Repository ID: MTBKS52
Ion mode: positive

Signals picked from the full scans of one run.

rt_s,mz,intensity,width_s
962,621.571,4.4e1,4
962,553.512,4.3e1,18
962,200.163,4.1e1,4
962,311.570,3.7e1,3
962,498.454,3.4e1,5
962,734.689,2.3e1,5
962,642.548,4.4e1,10
962,649.577,3.9e1,4
962,598.587,2.7e1,4
962,142.988,1.8e1,3
963,550.495,7.0e1,6
963,579.525,4.9e1,12
963,605.538,3.8e1,3
963,675.599,3.0e1,5
963,496.455,2.8e1,4
963,494.431,2.7e1,3
963,655.532,2.2e1,10
964,582.553,7.2e1,14
964,593.535,5.1e1,10
964,597.568,3.9e1,6
964,525.479,3.1e1,5
964,710.625,2.2e1,5
964,518.430,1.9e1,3
964,646.580,6.2e1,2
964,660.587,4.8e1,3
964,605.526,4.4e1,6
964,555.524,3.7e1,5
964,712.615,2.6e1,9
964,182.965,2.4e1,4
964,558.442,2.3e1,4
965,568.531,7.2e1,12
965,635.575,4.7e1,5
965,680.655,3.3e1,4
965,670.576,3.3e1,10
965,586.487,3.2e1,5
965,559.462,3.1e1,5
965,468.418,1.6e1,3
965,521.454,1.6e1,9
965,662.607,6.1e1,7
965,664.620,5.8e1,14
965,680.635,3.8e1,5
965,569.546,3.2e1,7
965,673.578,2.5e1,7
965,571.461,2.4e1,4
965,621.370,1.8e1,6
965,466.390,1.5e1,5
966,144.984,6.5e1,44
966,581.531,6.3e1,15
966,678.628,5.0e1,8
966,690.635,4.9e1,7
966,526.489,4.3e1,12
966,651.604,3.8e1,5
966,537.481,3.3e1,7
966,684.585,2.9e1,4
966,585.563,1.6e1,5
966,650.610,7.0e1,5
966,644.559,5.3e1,16
966,621.560,4.9e1,10
966,243.877,2.1e1,4
966,732.685,2.1e1,6
966,112.521,2.0e1,9
966,701.619,1.9e1,5
967,538.499,7.3e1,8
967,536.478,5.7e1,8
967,637.603,4.2e1,5
967,551.489,4.1e1,7
967,508.447,3.9e1,10
967,522.461,3.8e1,4
967,561.489,2.6e1,5
967,655.553,1.8e1,3
967,726.662,1.3e1,4
967,567.522,5.0e1,6
967,565.502,4.9e1,8
967,575.485,3.5e1,11
967,520.446,3.4e1,16
967,141.981,2.5e1,7
967,719.643,1.9e1,5
967,766.658,1.3e1,10
968,660.592,5.6e1,8
968,674.598,5.4e1,13
968,609.562,5.3e1,30
968,537.473,2.9e1,5
968,226.947,2.4e1,3
968,576.504,7.1e1,15
968,510.462,5.4e1,12
968,551.502,4.7e1,4
968,628.531,4.0e1,5
968,534.455,4.0e1,10
968,549.472,3.7e1,5
968,754.653,1.3e1,7
969,646.572,6.2e1,13
969,616.522,6.0e1,7
969,664.604,5.1e1,4
969,143.964,4.5e1,10
969,526.496,4.5e1,11
969,690.623,3.9e1,6
969,546.454,3.3e1,6
969,599.466,2.5e1,5
969,541.516,2.4e1,9
969,533.448,2.1e1,4
969,757.641,1.2e1,4
969,574.491,4.7e1,9
969,522.468,4.3e1,4
969,603.520,3.9e1,5
969,612.586,3.7e1,6
969,572.476,3.6e1,6
969,512.485,3.5e1,4
969,625.586,3.5e1,6
969,182.957,2.6e1,6
970,650.596,6.7e1,4
970,597.557,3.7e1,3
970,661.593,3.4e1,3
970,397.279,2.7e1,4
970,641.526,2.4e1,3
970,733.645,2.0e1,4
970,186.976,1.9e1,8
970,514.480,1.8e1,5
970,480.433,1.6e1,3
970,391.252,1.4e1,4
970,674.590,5.7e1,7
970,679.644,3.0e1,3
971,602.518,6.6e1,24
971,540.506,6.0e1,29
971,250.170,5.8e1,3
971,548.473,5.2e1,17
971,595.536,4.4e1,3
971,666.636,4.2e1,3
971,268.213,3.5e1,3
971,215.122,2.5e1,5
971,730.674,2.3e1,7
971,582.545,6.8e1,6
971,672.580,5.0e1,8
971,637.588,4.4e1,5
971,716.643,3.5e1,3
971,301.274,3.2e1,4
971,615.515,3.1e1,5
971,673.575,2.9e1,4
971,535.464,2.7e1,6
971,182.187,2.7e1,7
971,699.587,2.2e1,3
971,559.464,2.2e1,4
972,688.616,4.9e1,9
972,588.511,4.8e1,3
972,273.156,3.8e1,6
972,184.983,3.6e1,17
972,413.246,3.5e1,11
972,569.533,3.4e1,4
972,140.995,3.1e1,8
972,550.490,7.3e1,6
972,552.509,7.2e1,5
972,676.616,4.2e1,4
972,563.488,2.7e1,9
972,509.449,2.1e1,8
972,759.678,1.7e1,5
972,507.438,1.5e1,3
972,745.666,1.4e1,3
973,596.563,6.8e1,20
973,633.555,5.2e1,12
973,635.576,4.9e1,4
973,560.472,4.5e1,12
973,103.961,2.5e1,11
973,712.609,2.3e1,6
973,655.526,2.1e1,8
973,471.308,2.0e1,4
973,554.518,6.8e1,9
973,524.476,6.2e1,9
973,536.469,6.0e1,3
973,579.513,5.3e1,6
973,226.947,3.0e1,4
974,678.637,4.3e1,4
974,584.561,3.7e1,7
974,265.953,3.6e1,8
974,129.991,2.1e1,13
974,710.628,1.9e1,5
974,725.628,1.2e1,5
974,590.526,6.3e1,5
974,570.565,3.1e1,3
974,537.484,2.9e1,3
974,732.638,2.2e1,4
974,105.960,1.2e1,6
975,610.582,6.3e1,4
975,647.566,4.5e1,5
975,649.586,3.9e1,6
975,675.598,3.8e1,8
975,670.563,3.6e1,8
975,589.492,3.0e1,4
975,541.515,3.0e1,5
975,419.292,2.0e1,5
975,764.664,1.4e1,5
975,928.142,1.3e1,4
975,472.464,1.2e1,6
975,634.105,6.6e1,3
975,538.491,6.2e1,4
975,628.542,3.8e1,5
975,600.501,3.5e1,9
975,494.438,2.2e1,11
975,492.412,1.7e1,6
976,144.983,7.4e1,8
976,635.099,6.3e1,4
976,638.605,6.2e1,10
